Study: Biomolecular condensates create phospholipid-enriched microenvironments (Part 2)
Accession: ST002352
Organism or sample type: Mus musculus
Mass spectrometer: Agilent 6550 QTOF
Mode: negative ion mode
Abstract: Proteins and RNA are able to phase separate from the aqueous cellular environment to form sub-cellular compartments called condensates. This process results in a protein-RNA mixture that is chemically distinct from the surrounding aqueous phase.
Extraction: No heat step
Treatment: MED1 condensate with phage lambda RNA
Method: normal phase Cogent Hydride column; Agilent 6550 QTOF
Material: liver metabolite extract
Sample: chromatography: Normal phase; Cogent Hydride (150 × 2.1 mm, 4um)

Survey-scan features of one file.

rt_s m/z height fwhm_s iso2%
752 157.062 6.5e4 7 -
757 216.962 1.0e5 89 -
757 203.946 6.2e4 82 -
758 201.950 8.3e4 88 -
759 202.946 4.0e5 88 -
759 289.278 5.5e4 5 -
763 115.921 6.0e4 154 -
770 200.951 5.5e4 95 -
771 391.009 1.6e5 134 -
783 369.061 1.7e5 257 -
788 333.040 6.8e4 256 -
789 351.051 2.2e5 257 -
791 289.287 5.9e4 7 -
806 289.280 6.2e4 8 -
842 289.283 6.5e4 18 -
853 473.035 8.6e4 310 -
853 340.001 4.7e4 379 -
853 194.906 4.6e4 298 -
886 262.069 8.2e4 540 -
910 491.045 5.2e4 340 -
956 289.285 6.8e4 7 -
961 293.089 7.5e5 614 -
962 291.152 1.6e6 540 -
965 273.073 1.1e5 625 -
966 292.088 4.5e6 611 -
967 289.291 6.8e4 17 -
983 294.092 7.4e4 609 -
998 389.052 5.7e4 327 -
1006 247.094 1.5e5 613 -
1026 315.042 4.0e5 716 -
1032 316.045 4.8e4 707 -
1035 289.282 6.6e4 10 -
1064 343.996 9.6e6 45 -
1064 342.000 5.1e5 47 -
1068 346.000 2.2e5 45 -
1069 636.086 1.4e5 43 -
1077 289.278 5.4e4 6 -
1091 289.282 5.9e4 16 -
1131 94.981 1.5e5 584 -
1134 335.048 8.5e4 151 -
1136 289.280 6.0e4 8 -
1137 141.017 3.8e5 76 -
1147 313.066 1.4e5 123 -
1159 145.039 2.2e5 564 -
1159 123.044 4.7e4 493 -
1167 108.996 1.2e5 576 -
1168 289.282 6.0e4 10 -
1207 289.282 5.9e4 16 -
1354 169.018 7.9e4 592 -
1372 440.874 2.3e5 157 -
1372 260.919 7.7e4 200 -
1373 379.910 3.2e5 163 -
1373 562.858 6.6e4 143 -
1373 543.851 5.7e4 144 -
1374 336.899 5.7e5 189 -
1374 486.878 9.9e4 150 -
1375 484.881 4.2e5 150 -
1375 258.922 3.6e5 198 -
1375 155.002 3.3e5 660 -
1375 186.974 2.6e5 352 -
1375 588.854 1.7e5 138 -
1375 364.930 1.5e5 168 -
1375 335.903 1.4e5 182 -
1375 439.877 1.2e5 143 -
1375 292.946 9.4e4 130 -
1375 154.949 9.2e4 353 -
1375 544.848 8.7e4 139 26
1375 273.937 5.4e4 194 -
1375 442.872 5.3e4 138 -
1375 396.867 5.1e4 163 -
1376 350.915 6.4e5 177 -
1376 292.892 1.8e5 204 -
1376 382.904 1.2e5 158 -
1377 483.883 2.8e5 146 -
1377 246.941 2.1e5 146 -
1377 393.925 1.4e5 155 -
1377 498.896 1.1e5 134 30
1377 408.937 6.8e4 153 -
1377 271.941 6.1e4 191 -
1377 173.958 4.6e4 248 -
1377 378.913 4.5e4 160 -
1378 394.922 3.1e5 153 19
1378 485.880 1.6e5 144 -
1378 587.857 1.4e5 133 -
1378 338.897 9.7e4 176 -
1378 286.954 6.9e4 207 -
1378 234.923 6.4e4 154 -
1378 590.853 5.1e4 135 -
1379 380.907 7.1e5 160 -
1379 272.937 2.6e5 200 -
1379 497.899 7.4e4 131 -
1379 362.896 6.7e4 158 -
1379 586.860 5.1e4 128 -
1379 561.861 4.9e4 122 -
1380 172.958 4.0e5 353 -
1380 349.918 1.6e5 166 -
1380 310.903 1.2e5 196 -
1380 441.873 8.0e4 142 -
1380 692.828 7.3e4 127 -
1380 691.831 6.8e4 125 -
1380 274.935 5.0e4 187 -
1381 352.913 1.1e5 182 -
1381 276.932 9.0e4 174 -
1381 454.889 7.0e4 158 -
1381 482.887 6.6e4 146 -
1382 232.925 4.7e5 153 -
1382 257.925 9.2e4 191 -
1382 602.869 5.1e4 124 -
1383 259.921 7.7e4 176 -
1383 290.948 6.1e4 188 -
1383 260.956 5.0e4 149 -
1384 200.990 5.9e4 362 -
1385 233.925 8.0e4 146 -
1418 316.945 1.0e5 185 -
1419 198.955 4.6e4 364 -
1426 340.001 5.0e4 198 -
1435 302.929 1.3e5 189 -
1435 424.913 5.3e4 156 -
1435 315.948 4.9e4 175 -
1437 307.104 6.2e4 106 -
1440 301.932 6.5e4 180 -
1441 305.100 2.8e6 107 -
1441 290.100 7.6e5 105 -
1442 212.971 5.3e4 295 -
1494 292.088 2.0e6 102 -
1524 138.988 7.9e4 519 -
1532 153.004 8.3e4 221 -
1537 61.988 6.1e4 85 -
1560 313.065 6.8e4 46 -
1562 164.985 4.9e4 68 -
1562 179.000 4.7e4 62 -
1568 306.046 9.2e4 8 -
1568 305.050 7.0e4 8 -
1568 307.042 5.6e4 8 -
1569 262.039 3.8e5 8 -
1569 261.042 2.6e5 8 -
1569 263.035 2.5e5 8 -
1569 141.017 2.2e5 54 -
1569 260.046 7.9e4 8 -
1569 149.025 5.6e4 11 -
1569 310.025 4.9e4 17 -
1569 148.028 4.6e4 10 -
1570 218.032 4.7e5 9 -
1570 219.028 4.1e5 9 9
1570 217.035 2.4e5 8 -
1570 216.039 6.3e4 8 -
1570 175.021 5.1e4 9 -
1570 174.024 4.5e4 8 -
1574 145.099 9.7e4 5 -
1575 156.992 3.0e6 5 7
1575 352.945 1.2e5 4 -
1575 243.076 1.1e5 4 -
1575 254.968 9.2e4 4 -
1575 450.922 8.6e4 4 -
1575 548.899 4.8e4 4 -
1575 646.876 4.8e4 4 -
1582 366.996 6.0e4 22 20
1584 329.040 2.0e5 63 15
1592 659.085 4.7e4 50 -
